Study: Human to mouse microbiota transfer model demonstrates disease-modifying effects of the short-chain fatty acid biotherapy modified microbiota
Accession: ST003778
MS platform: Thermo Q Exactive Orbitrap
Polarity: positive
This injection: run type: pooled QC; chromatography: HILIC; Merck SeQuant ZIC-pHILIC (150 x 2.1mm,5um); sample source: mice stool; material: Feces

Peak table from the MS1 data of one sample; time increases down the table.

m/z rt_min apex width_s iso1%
224.1286 4.99 1.2e6 53 -
408.1669 4.99 1.0e6 35 -
277.1184 5.01 1.4e6 26 -
397.2061 5.01 1.1e6 9 -
271.1539 5.01 1.0e6 40 -
408.3115 5.02 2.1e6 22 -
309.1582 5.02 1.8e6 22 -
283.1291 5.02 1.7e6 19 -
254.1142 5.02 1.7e6 21 -
310.2744 5.02 1.6e6 26 -
367.1505 5.02 1.6e6 20 -
288.1927 5.02 1.6e6 20 -
285.1455 5.02 1.4e6 73 -
320.1625 5.02 1.4e6 18 -
314.1728 5.02 1.2e6 26 -
217.1549 5.04 5.3e6 24 -
300.2900 5.04 1.9e6 36 -
337.1402 5.04 1.5e6 38 -
318.1668 5.04 1.4e6 23 -
229.1552 5.05 3.6e6 44 -
506.2797 5.05 3.2e6 28 46
188.1286 5.05 3.1e6 23 -
353.1708 5.05 2.5e6 35 -
308.1487 5.05 1.7e6 26 -
247.1545 5.05 1.1e6 34 -
658.1985 5.07 1.7e6 22 -
276.1812 5.07 1.7e6 22 -
397.1769 5.07 1.0e6 28 -
297.1814 5.08 2.6e6 26 -
195.1231 5.08 2.0e6 16 -
210.1130 5.10 3.9e6 36 -
261.1452 5.10 1.6e6 41 -
329.1148 5.10 1.2e6 35 -
316.1547 5.10 1.1e6 54 -
448.2208 5.11 1.7e6 30 -
229.1820 5.11 1.3e6 24 -
144.1022 5.11 1.1e6 20 -
380.1711 5.13 1.2e6 25 -
393.1669 5.13 1.0e6 13 -
232.1547 5.14 1.5e6 22 -
306.0978 5.14 1.2e6 31 -
377.1923 5.16 4.7e6 32 31
295.1658 5.16 4.7e6 44 -
304.2121 5.16 1.8e6 24 -
312.1586 5.16 1.4e6 27 -
300.1566 5.16 1.3e6 29 -
206.0840 5.16 1.3e6 31 -
324.1077 5.16 1.2e6 22 -
356.1335 5.16 1.1e6 26 -
209.1541 5.16 1.1e6 44 -
276.0875 5.16 1.0e6 16 -
330.2033 5.17 1.0e6 31 -
409.1644 5.19 1.5e6 32 -
394.1971 5.22 1.6e6 45 -
482.3284 5.22 1.3e6 55 -
239.0749 5.22 1.1e6 19 -
324.1581 5.23 1.9e6 25 -
311.1604 5.25 5.0e6 27 -
283.1659 5.25 1.5e6 30 -
263.1030 5.26 1.7e6 33 -
273.1818 5.26 1.5e6 25 -
299.1724 5.26 1.3e6 22 -
423.3626 5.28 3.2e6 51 -
377.1710 5.28 2.9e6 33 -
304.1880 5.28 1.4e6 32 -
198.1130 5.28 1.4e6 67 -
332.1499 5.28 1.1e6 55 -
377.2671 5.29 1.2e6 32 -
234.1341 5.29 1.1e6 103 -
327.1543 5.31 2.4e6 31 -
624.4477 5.31 1.9e6 53 -
217.1076 5.31 1.4e6 26 -
298.1641 5.31 1.0e6 55 -
441.2034 5.32 1.9e6 34 -
338.1595 5.32 1.6e6 10 -
365.1410 5.32 1.3e6 31 -
105.0548 5.32 1.2e6 43 -
176.0921 5.32 1.1e6 7 -
413.1727 5.32 1.1e6 28 -
476.4108 5.34 1.3e6 30 -
193.1229 5.36 5.1e6 64 -
235.1697 5.36 3.0e6 33 -
471.3476 5.36 3.0e6 47 -
246.1703 5.37 4.3e6 62 -
411.1916 5.37 1.3e6 35 -
459.3822 5.39 2.2e6 46 -
265.0974 5.39 1.5e6 50 -
440.3609 5.40 2.0e6 47 -
508.4005 5.40 1.9e6 50 -
212.1370 5.40 1.6e6 53 -
133.1014 5.40 1.6e6 33 -
194.1181 5.40 1.2e6 41 -
228.1597 5.40 1.1e6 60 -
253.1802 5.42 4.4e6 57 -
456.3560 5.42 1.7e6 36 -
452.3206 5.43 1.0e6 14 -
271.1909 5.45 1.6e6 21 -
223.1697 5.46 1.8e6 33 -
226.1191 5.46 1.8e6 11 -
301.1768 5.46 1.2e6 30 -
491.3731 5.48 3.5e6 62 -
473.3631 5.49 4.8e6 67 37
455.3524 5.51 4.5e6 50 -
424.3661 5.52 1.2e6 49 -
391.2856 5.52 1.2e6 35 -
290.1380 5.55 1.0e6 36 -
475.3778 5.57 1.3e6 52 -
420.1662 5.57 1.1e6 39 -
364.1879 5.57 1.0e6 21 -
458.3716 5.58 4.2e6 43 -
394.1499 5.60 1.8e6 24 -
492.3762 5.60 1.2e6 61 -
347.1606 5.60 1.1e6 9 -
184.0609 5.63 5.1e6 24 -
171.0656 5.63 1.4e6 27 -
254.0745 5.63 1.2e6 59 -
125.0364 5.64 1.9e6 24 -
374.2429 5.64 1.2e6 18 -
361.1403 5.66 1.7e6 80 -
274.1076 5.66 1.5e6 63 -
401.1426 5.66 1.5e6 19 -
271.1659 5.66 1.1e6 29 -
255.0857 5.67 5.2e6 69 -
325.1549 5.67 1.5e6 34 -
358.1977 5.67 1.2e6 27 -
431.2775 5.67 1.1e6 16 -
306.1335 5.69 2.9e6 46 -
348.1447 5.69 1.7e6 34 -
273.0754 5.69 1.3e6 22 -
379.2117 5.69 1.1e6 8 -
393.1671 5.69 1.1e6 28 -
265.1553 5.70 2.5e6 18 -
332.1822 5.70 1.5e6 12 -
549.2918 5.70 1.3e6 7 -
362.1723 5.70 1.2e6 11 -
166.0867 5.70 1.2e6 68 -
381.1174 5.70 1.1e6 59 -
434.1810 5.70 1.0e6 15 -
240.1235 5.72 4.7e6 63 -
302.2082 5.72 1.8e6 9 -
300.1802 5.72 1.3e6 10 -
148.0971 5.72 1.3e6 35 -
332.2187 5.72 1.2e6 14 -
244.2018 5.72 1.0e6 16 -
639.3242 5.73 2.6e6 15 50
291.1956 5.73 1.7e6 9 -
334.1785 5.73 1.5e6 9 -
332.1131 5.73 1.2e6 43 -
380.1721 5.73 1.2e6 10 -
338.1733 5.73 1.2e6 8 -
351.1536 5.75 5.7e6 12 -
256.1182 5.75 3.7e6 44 -
362.2540 5.75 3.1e6 12 29
195.1231 5.75 2.2e6 16 -
334.1282 5.75 2.0e6 73 -
378.1551 5.75 1.3e6 19 -
541.2666 5.75 1.3e6 10 -
435.1796 5.75 1.2e6 15 -
406.1494 5.75 1.1e6 42 -
180.1024 5.75 1.1e6 42 -
397.1980 5.75 1.1e6 8 -
400.1387 5.76 4.2e6 23 -
556.2992 5.76 2.4e6 15 28
362.1232 5.76 2.3e6 27 -
350.1228 5.76 2.2e6 48 -
450.1763 5.76 2.1e6 20 -
208.0974 5.76 1.9e6 52 -
240.0692 5.76 1.6e6 15 -
346.1287 5.76 1.5e6 20 -
542.2713 5.76 1.4e6 13 -
375.1554 5.76 1.2e6 75 -
302.1231 5.76 1.2e6 50 -
307.1663 5.76 1.2e6 27 -
376.1395 5.76 1.1e6 30 -
255.1589 5.76 1.1e6 13 -
408.1664 5.76 1.1e6 37 -
276.1227 5.76 1.0e6 29 -
425.1921 5.78 3.9e6 13 27
355.1862 5.78 3.1e6 17 -
320.1121 5.78 2.2e6 19 -
296.1492 5.78 1.4e6 55 -
335.1250 5.78 1.3e6 10 -
378.2486 5.78 1.2e6 15 -
437.1932 5.78 1.2e6 11 -
367.1869 5.78 1.1e6 14 -
356.1698 5.78 1.1e6 28 -
242.1139 5.79 1.8e6 13 -
369.1657 5.79 1.7e6 13 -
319.1280 5.79 1.6e6 35 -
273.1235 5.79 1.5e6 16 -
245.1387 5.79 1.3e6 18 -
424.2050 5.79 1.0e6 12 -
347.1601 5.79 1.0e6 19 -
212.1282 5.79 1.0e6 24 -
352.1382 5.81 5.0e6 40 -
281.1498 5.81 3.1e6 52 -
269.1131 5.81 2.6e6 34 -
266.1389 5.81 1.8e6 24 -
231.1343 5.81 1.8e6 37 -
274.1289 5.81 1.6e6 58 -
292.1177 5.82 2.7e6 41 -
294.1324 5.82 2.4e6 29 -
282.0969 5.82 1.9e6 51 -
184.0973 5.82 1.8e6 76 -
366.1542 5.82 1.7e6 22 -
262.1076 5.82 1.7e6 79 -
286.1279 5.82 1.6e6 31 -
204.1236 5.82 1.4e6 63 -
262.1293 5.82 1.4e6 24 -
306.0974 5.82 1.4e6 43 -
304.1184 5.82 1.3e6 56 -
365.1412 5.82 1.3e6 5 -
293.1134 5.82 1.1e6 81 -
302.1034 5.82 1.0e6 55 -
313.1392 5.82 1.0e6 32 -
336.1435 5.84 2.7e6 27 -
308.1122 5.84 2.2e6 57 -
210.0766 5.84 1.9e6 41 -
339.1554 5.84 1.7e6 44 -
116.0708 5.84 1.6e6 60 -
152.0709 5.84 1.6e6 42 -
303.1347 5.84 1.6e6 24 -
264.0868 5.84 1.3e6 53 -
613.2825 5.84 1.3e6 17 -
398.1445 5.84 1.2e6 56 -
227.0921 5.84 1.1e6 41 -
309.0866 5.85 4.4e6 64 33
325.0916 5.85 3.0e6 29 -
252.1233 5.85 2.2e6 43 -
326.1232 5.85 1.8e6 51 -
249.1259 5.85 1.5e6 22 -
396.1655 5.85 1.5e6 36 -
276.1449 5.85 1.2e6 82 -
258.0797 5.85 1.1e6 20 -
241.0710 5.87 3.2e6 62 -
280.1175 5.87 2.8e6 88 -
248.0922 5.87 2.7e6 35 -
326.1589 5.87 2.5e6 35 -
364.1384 5.87 2.5e6 79 -
237.1237 5.87 2.4e6 32 -
242.1026 5.87 2.4e6 51 -
265.1186 5.87 2.0e6 85 -
240.0872 5.87 2.0e6 32 -
312.1438 5.87 1.9e6 35 -
368.1338 5.87 1.6e6 56 -
288.1432 5.87 1.5e6 42 -
144.1022 5.87 1.4e6 42 -
254.1142 5.87 1.4e6 26 -
259.1290 5.87 1.3e6 42 -
253.1186 5.87 1.3e6 47 -
340.1875 5.87 1.1e6 19 -
409.1643 5.87 1.1e6 20 -
299.1258 5.87 1.1e6 11 -
342.1186 5.87 1.0e6 25 -
258.1340 5.89 3.6e6 54 -
239.1393 5.89 3.6e6 19 -
226.1078 5.89 3.6e6 102 -
267.1341 5.89 3.1e6 53 -
316.1386 5.89 3.1e6 67 -
322.1267 5.89 3.1e6 24 -
224.0921 5.89 2.1e6 59 -
264.1233 5.89 1.8e6 49 -
186.1130 5.89 1.3e6 35 -
304.1390 5.89 1.2e6 49 -
258.0974 5.89 1.1e6 74 -
411.1778 5.89 1.1e6 9 -
299.1601 5.89 1.1e6 13 -
181.0501 5.89 1.0e6 70 -
188.1287 5.90 3.0e6 19 -
236.0924 5.90 2.8e6 78 -
238.1079 5.90 2.8e6 51 -
171.1131 5.90 2.7e6 102 -
298.1281 5.90 2.4e6 48 -
278.1021 5.90 2.0e6 68 -
232.1184 5.90 1.9e6 57 -
327.1074 5.90 1.8e6 16 -
284.1257 5.90 1.5e6 34 -
276.0871 5.90 1.3e6 67 -
396.1292 5.90 1.2e6 27 -
104.0708 5.90 1.2e6 77 -
300.1577 5.90 1.1e6 14 -
254.1502 5.92 5.5e6 30 -
342.1541 5.92 4.4e6 39 -
338.1220 5.92 2.8e6 35 -
248.1140 5.92 2.0e6 54 -
314.1231 5.92 1.7e6 44 -
251.1029 5.92 1.7e6 32 -
271.1295 5.92 1.6e6 47 -
307.1289 5.92 1.5e6 38 -
473.2136 5.92 1.4e6 36 -
307.1519 5.92 1.0e6 19 -
294.0971 5.93 4.2e6 40 -
324.1430 5.93 3.6e6 46 -
222.0767 5.93 2.5e6 70 -
417.2026 5.93 2.3e6 37 -
340.1383 5.93 2.3e6 45 -
286.1417 5.93 2.3e6 64 -
250.1077 5.93 1.6e6 32 -
192.0691 5.93 1.5e6 28 -
325.1391 5.93 1.3e6 38 -
189.0696 5.93 1.2e6 38 -
233.1499 5.95 3.5e6 80 -
296.1128 5.95 3.2e6 89 -
295.1290 5.95 1.7e6 51 -
309.1440 5.95 1.7e6 23 -
282.1329 5.96 2.4e6 83 -
216.1235 5.96 2.1e6 73 -
260.1134 5.96 2.1e6 55 -
194.0819 5.96 2.0e6 51 -
130.0865 5.96 1.8e6 70 -
170.0815 5.96 1.8e6 79 -
201.0763 5.96 1.6e6 38 -
337.1403 5.96 1.5e6 43 -
246.1341 5.96 1.5e6 81 -
234.0769 5.96 1.4e6 57 -
144.0658 5.96 1.3e6 40 -
312.1583 5.96 1.3e6 6 -
154.0866 5.96 1.2e6 69 -
271.1055 5.96 1.2e6 8 -
356.1336 5.96 1.1e6 45 -
250.1294 5.96 1.0e6 21 -
196.0974 5.98 3.4e6 60 -
270.1338 5.98 1.8e6 67 -
262.1654 5.98 1.6e6 52 -
368.1702 5.98 1.3e6 39 -
300.1079 5.98 1.1e6 32 -
329.1343 5.98 1.1e6 6 -
235.1080 5.99 4.4e6 65 -
310.1286 5.99 4.3e6 60 -
273.0854 5.99 3.4e6 35 -
354.1544 5.99 2.2e6 52 -
235.0605 5.99 2.0e6 46 -
141.1138 5.99 1.4e6 54 -
365.1445 5.99 1.3e6 37 -
290.1247 5.99 1.1e6 17 -
203.0919 5.99 1.1e6 55 -
254.1027 6.01 3.7e6 101 -
397.1133 6.01 1.7e6 41 -
218.1029 6.01 1.6e6 90 -
229.1811 6.01 1.0e6 31 -
200.0923 6.02 4.1e6 59 -
174.1129 6.02 3.0e6 51 -
231.0869 6.02 1.2e6 66 -
217.0639 6.02 1.1e6 28 -
353.1425 6.02 1.1e6 27 -
228.1234 6.04 2.0e6 93 -
198.0767 6.04 1.9e6 54 -
241.1182 6.04 1.7e6 58 -
128.0708 6.04 1.1e6 44 -
295.1011 6.04 1.0e6 13 -
180.0660 6.05 1.4e6 91 -
315.1555 6.05 1.2e6 51 -
196.0610 6.05 1.0e6 39 -
338.1600 6.05 1.0e6 34 -
225.1236 6.07 4.1e6 91 -
266.1024 6.07 3.7e6 65 -
283.1416 6.07 3.5e6 62 -
268.1178 6.07 3.2e6 68 -
140.0709 6.07 1.9e6 69 -
228.0870 6.07 1.9e6 51 -
239.1028 6.07 1.2e6 37 -
168.1135 6.07 1.1e6 46 -
287.1610 6.07 1.1e6 93 -
243.0869 6.08 4.6e6 70 -
214.1080 6.08 2.6e6 99 -
225.0763 6.08 2.3e6 82 -
252.0869 6.08 2.0e6 66 -
328.1385 6.08 1.5e6 34 -
378.1184 6.08 1.3e6 79 -
256.1298 6.08 1.1e6 57 -
183.0657 6.08 1.0e6 74 -
270.0976 6.10 4.3e6 72 -
190.1079 6.10 1.9e6 49 -
260.1611 6.10 1.2e6 34 -
284.1485 6.10 1.1e6 37 -
216.0871 6.10 1.1e6 67 -
207.0658 6.10 1.1e6 49 -
220.1185 6.11 1.2e6 42 -
100.0676 6.11 1.1e6 19 -
284.1121 6.13 2.0e6 58 -
188.0922 6.13 1.9e6 79 -
172.0972 6.14 2.5e6 71 -
300.1436 6.14 1.5e6 17 -
334.0901 6.14 1.4e6 45 -
313.1115 6.14 1.2e6 19 -
183.1133 6.14 1.0e6 52 -
224.1034 6.16 4.3e6 90 -
169.0975 6.16 3.5e6 75 -
285.0759 6.16 2.5e6 59 -
266.1245 6.16 1.6e6 51 -
334.1650 6.16 1.2e6 72 -
174.0766 6.17 2.2e6 59 -
186.0766 6.19 3.5e6 85 -
244.1184 6.19 2.5e6 70 -
202.1079 6.19 1.9e6 67 -
100.0827 6.19 1.3e6 20 -
230.1028 6.20 4.0e6 87 -
227.1028 6.20 3.6e6 93 -
211.1080 6.20 1.9e6 65 -
271.1122 6.20 1.6e6 35 -
